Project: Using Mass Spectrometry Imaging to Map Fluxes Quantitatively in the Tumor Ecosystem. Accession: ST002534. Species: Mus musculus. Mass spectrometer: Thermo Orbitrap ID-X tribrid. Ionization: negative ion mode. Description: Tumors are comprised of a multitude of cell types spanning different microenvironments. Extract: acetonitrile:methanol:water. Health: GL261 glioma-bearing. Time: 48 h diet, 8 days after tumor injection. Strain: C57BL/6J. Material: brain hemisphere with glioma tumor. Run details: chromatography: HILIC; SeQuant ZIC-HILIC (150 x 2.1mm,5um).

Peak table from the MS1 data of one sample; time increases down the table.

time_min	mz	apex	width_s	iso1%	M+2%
9.87	133.014	1.3e4	64	-	-
9.87	117.929	9.5e3	8	-	-
9.87	195.906	7.7e3	8	-	-
9.87	172.958	6.4e3	18	-	-
9.87	351.311	6.1e3	8	-	-
9.87	90.971	6.1e3	19	-	-
9.87	272.883	5.9e3	8	-	-
9.87	114.934	3.4e3	8	-	-
9.87	192.911	2.8e3	10	-	-
9.87	162.982	2.5e3	27	-	-
9.87	93.009	2.4e3	37	-	-
9.87	248.887	2.2e3	16	-	-
9.87	116.959	2.0e3	29	-	-
9.87	96.985	1.8e3	21	-	-
9.87	116.035	1.7e3	16	-	-
9.87	118.927	1.6e3	21	-	-
9.91	82.030	2.0e3	70	-	-
9.94	95.980	8.1e3	33	-	-
9.94	83.025	6.1e3	10	-	-
9.94	87.009	5.1e3	14	-	-
9.94	75.962	4.5e3	27	-	-
9.94	75.009	3.6e3	64	-	-
9.94	116.072	2.7e3	29	-	-
9.94	760.901	2.3e3	35	-	-
9.94	111.020	2.0e3	16	-	-
9.94	94.001	1.7e3	72	-	-
9.94	91.030	1.6e3	19	-	-
9.94	216.934	1.6e3	81	-	-
9.94	127.015	1.4e3	43	-	-
9.97	176.961	1.0e4	37	-	-
9.97	173.496	5.0e3	21	-	-
9.97	88.988	4.3e3	21	-	-
9.97	144.975	3.3e3	21	-	-
9.97	192.023	2.5e3	45	-	-
9.97	170.997	1.8e3	72	-	-
9.97	114.056	1.7e3	27	-	-
9.97	77.970	1.7e3	16	-	-
10.00	123.902	5.6e3	31	-	-
10.00	105.936	4.9e3	21	-	-
10.00	99.020	3.4e3	23	-	-
10.00	608.884	3.3e3	47	-	-
10.00	560.839	3.1e3	35	-	-
10.00	200.953	2.9e3	66	-	-
10.00	118.918	2.9e3	29	-	-
10.00	80.965	2.9e3	33	-	-
10.00	274.877	2.2e3	21	-	-
10.00	117.019	2.2e3	62	-	-
10.00	561.821	1.9e3	12	-	-
10.00	570.823	1.7e3	19	-	-
10.00	87.045	1.5e3	51	-	-
10.00	155.002	1.5e3	71	-	-
10.00	559.856	1.5e3	16	-	-
10.04	392.877	2.5e4	185	-	-
10.04	88.040	8.9e3	103	-	-
10.04	92.022	7.5e3	35	-	-
10.04	134.047	5.0e3	49	-	-
10.04	196.976	4.9e3	12	-	-
10.04	74.025	3.0e3	27	-	-
10.04	111.009	3.0e3	31	-	-
10.04	124.040	2.0e3	10	-	-
10.07	91.021	2.7e4	35	14	-
10.07	99.926	3.0e3	12	-	-
10.07	96.009	1.8e3	12	-	-
10.10	350.914	1.6e4	29	-	-
10.10	234.920	8.5e3	56	-	-
10.10	107.934	3.0e3	37	-	-
10.10	149.047	1.7e3	16	-	-
10.10	626.840	1.5e3	18	-	-
10.17	123.902	5.9e3	20	-	-
10.17	157.123	5.4e3	20	-	-
10.17	115.040	1.8e3	14	-	-
10.17	149.009	1.8e3	8	-	-
10.17	154.062	1.6e3	23	-	-
10.20	105.936	5.9e3	27	-	-
10.20	102.056	3.2e3	33	-	-
10.20	390.878	2.5e3	47	-	-
10.20	97.041	1.8e3	10	-	-
10.23	118.999	5.6e3	12	-	-
10.23	78.967	2.2e3	10	-	-
10.23	610.797	1.9e3	60	-	-
10.26	176.961	9.7e3	10	-	-
10.26	95.980	8.8e3	55	-	-
10.26	175.960	8.5e3	16	-	-
10.26	88.988	4.6e3	41	-	-
10.26	148.040	3.4e3	55	-	-
10.26	74.025	3.2e3	10	-	-
10.26	461.867	3.2e3	49	-	-
10.26	107.934	3.2e3	23	-	-
10.26	190.983	2.1e3	12	-	-
10.26	482.845	1.8e3	45	-	-
10.26	160.949	1.5e3	124	-	-
10.26	166.957	1.4e3	39	-	-
10.30	330.911	1.1e4	127	-	-
10.30	75.962	4.9e3	14	-	-
10.30	125.900	2.8e3	41	-	-
10.30	117.929	2.3e3	8	-	-
10.30	746.814	2.1e3	70	-	-
10.30	372.868	1.8e3	64	-	-
10.33	101.024	1.6e4	112	-	-
10.33	312.901	1.3e4	49	-	-
10.33	294.890	8.0e3	74	-	-
10.33	158.950	5.4e3	29	-	-
10.33	235.923	4.1e3	170	-	-
10.33	85.030	4.0e3	49	-	-
10.33	178.051	3.8e3	21	-	-
10.33	121.041	3.5e3	99	-	-
10.33	121.029	3.1e3	31	-	-
10.33	726.795	3.0e3	66	-	-
10.33	760.903	2.4e3	25	-	-
10.33	179.056	2.0e3	29	-	-
10.33	567.883	1.9e3	35	-	-
10.33	253.218	1.8e3	57	-	-
10.33	100.040	1.6e3	23	-	-
10.36	166.054	7.3e3	70	-	-
10.36	173.496	5.0e3	21	-	-
10.36	87.004	3.6e3	41	-	-
10.36	172.958	2.8e3	20	-	-
10.36	116.072	2.7e3	31	-	-
10.36	154.947	2.5e3	25	-	-
10.36	594.793	2.4e3	35	-	-
10.36	116.035	2.0e3	31	-	-
10.36	129.019	1.8e3	21	-	-
10.36	754.840	1.6e3	20	-	-
10.39	234.920	7.9e3	20	-	-
10.39	117.929	2.5e3	14	-	-
10.39	117.019	2.2e3	25	-	-
10.39	748.778	2.1e3	92	-	-
10.39	143.108	1.4e3	21	-	-
10.43	92.022	7.1e3	25	-	-
10.43	470.855	2.3e3	14	-	-
10.43	115.040	1.5e3	14	-	-
10.43	94.001	1.5e3	12	-	-
10.43	91.030	1.5e3	20	-	-
10.46	87.009	5.9e3	12	-	-
10.46	90.971	5.1e3	16	-	-
10.46	144.975	3.5e3	16	-	-
10.46	74.025	2.7e3	21	-	-
10.46	234.918	2.6e3	29	-	-
10.46	97.041	2.6e3	25	-	-
10.46	111.020	1.8e3	25	-	-
10.49	83.025	6.3e3	14	-	-
10.49	102.020	1.6e3	43	-	-
10.53	176.961	9.1e3	18	-	-
10.53	138.936	6.0e3	23	-	-
10.53	148.040	2.6e3	8	-	-
10.53	77.970	2.4e3	55	-	-
10.53	93.035	1.5e3	84	-	-
10.53	327.839	1.4e3	20	-	-
10.56	98.025	5.1e3	62	-	-
10.56	93.000	5.0e3	14	-	-
10.56	238.892	4.8e3	10	-	-
10.56	80.965	3.1e3	20	-	-
10.56	87.003	2.6e3	12	-	-
10.56	129.056	2.0e3	39	-	-
10.59	91.021	2.8e4	14	-	-
10.59	350.914	1.3e4	20	-	-
10.59	549.849	4.5e3	131	-	-
10.59	162.982	2.2e3	29	-	-
10.59	760.902	2.0e3	21	-	-
10.62	94.990	7.6e3	23	-	-
10.62	121.041	2.5e3	18	-	-
10.62	107.934	2.5e3	10	-	-
10.62	637.831	1.8e3	12	-	-
10.62	702.850	1.8e3	27	-	-
10.66	112.052	1.7e4	182	-	-
10.66	105.936	6.4e3	10	-	-
10.66	173.495	5.3e3	55	-	-
10.66	75.962	4.3e3	16	-	-
10.66	125.900	2.5e3	8	-	-
10.66	472.858	2.2e3	51	-	-
10.66	115.004	1.9e3	12	-	-
10.69	83.025	5.5e3	10	-	-
10.69	96.960	4.6e3	21	-	-
10.69	192.023	2.1e3	23	-	-
10.69	179.056	2.0e3	20	-	-
10.69	117.019	2.0e3	16	-	-
10.72	96.009	2.1e3	35	-	-
10.75	99.926	8.9e3	12	-	-
10.75	117.929	7.7e3	8	-	-
10.75	195.906	5.0e3	10	-	-
10.75	114.934	3.7e3	10	-	-
10.75	121.029	3.5e3	25	-	-
10.75	272.883	3.5e3	14	-	-
10.75	172.958	3.3e3	29	-	-
10.75	351.311	2.4e3	18	-	-
10.75	192.911	1.8e3	10	-	-
10.75	87.045	1.6e3	31	-	-
10.75	118.927	1.6e3	12	-	-
10.75	105.044	1.5e3	51	-	-
10.79	83.025	5.5e3	14	-	-
10.82	176.961	9.7e3	20	-	-
10.82	138.935	5.2e3	25	-	-
10.82	75.009	3.4e3	39	-	-
10.82	242.978	3.0e3	14	-	-
10.82	107.934	2.9e3	8	-	-
10.82	74.025	2.8e3	8	-	-
10.82	434.833	2.7e3	152	-	-
10.82	482.845	1.8e3	106	-	-
10.82	116.959	1.7e3	61	-	-
10.82	568.841	1.4e3	51	-	-
